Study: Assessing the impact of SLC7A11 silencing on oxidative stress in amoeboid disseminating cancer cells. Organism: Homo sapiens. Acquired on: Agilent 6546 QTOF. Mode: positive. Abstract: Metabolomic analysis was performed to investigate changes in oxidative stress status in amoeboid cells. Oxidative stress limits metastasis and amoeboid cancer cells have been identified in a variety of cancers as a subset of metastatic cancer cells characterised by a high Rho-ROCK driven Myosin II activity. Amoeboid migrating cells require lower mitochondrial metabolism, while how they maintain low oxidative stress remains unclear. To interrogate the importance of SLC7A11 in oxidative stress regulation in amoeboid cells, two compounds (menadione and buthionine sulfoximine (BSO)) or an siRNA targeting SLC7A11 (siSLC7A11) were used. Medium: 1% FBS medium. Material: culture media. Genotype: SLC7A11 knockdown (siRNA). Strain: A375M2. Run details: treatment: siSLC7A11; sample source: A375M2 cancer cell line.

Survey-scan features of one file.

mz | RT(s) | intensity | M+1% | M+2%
346.994 | 302 | 8.1e3 | - | -
468.130 | 302 | 7.1e3 | 30 | -
326.918 | 302 | 6.3e3 | - | -
218.938 | 303 | 2.4e4 | - | -
139.023 | 303 | 1.1e4 | - | -
280.089 | 303 | 9.9e3 | - | -
200.928 | 303 | 7.5e3 | - | -
262.965 | 303 | 5.6e3 | - | -
267.143 | 304 | 2.4e4 | 18 | -
204.133 | 304 | 1.9e4 | 15 | -
226.054 | 304 | 6.0e3 | - | -
258.880 | 304 | 6.0e3 | - | -
251.990 | 304 | 5.7e3 | - | -
281.123 | 305 | 1.5e4 | - | -
304.948 | 305 | 1.2e4 | - | -
326.929 | 305 | 1.1e4 | - | -
235.117 | 305 | 7.7e3 | - | -
310.058 | 306 | 1.0e4 | - | -
342.895 | 308 | 1.4e4 | - | -
122.059 | 308 | 9.2e3 | - | -
356.001 | 308 | 8.0e3 | - | -
150.055 | 309 | 3.8e4 | 10 | -
334.019 | 309 | 2.2e4 | 15 | -
204.122 | 310 | 3.9e4 | 13 | -
423.081 | 310 | 9.4e3 | 27 | -
439.953 | 310 | 7.6e3 | - | -
417.971 | 311 | 1.5e4 | - | -
433.937 | 311 | 9.7e3 | - | -
240.033 | 311 | 6.4e3 | - | -
220.036 | 312 | 1.3e4 | - | -
206.011 | 312 | 7.6e3 | - | -
515.092 | 312 | 5.9e3 | 44 | -
316.122 | 312 | 5.7e3 | - | -
138.065 | 313 | 1.5e4 | - | -
577.062 | 313 | 7.5e3 | - | -
181.096 | 314 | 1.3e4 | - | -
130.085 | 314 | 1.1e4 | - | -
255.132 | 315 | 3.8e4 | 16 | -
401.100 | 315 | 2.4e4 | 25 | 7
369.077 | 315 | 7.9e3 | - | -
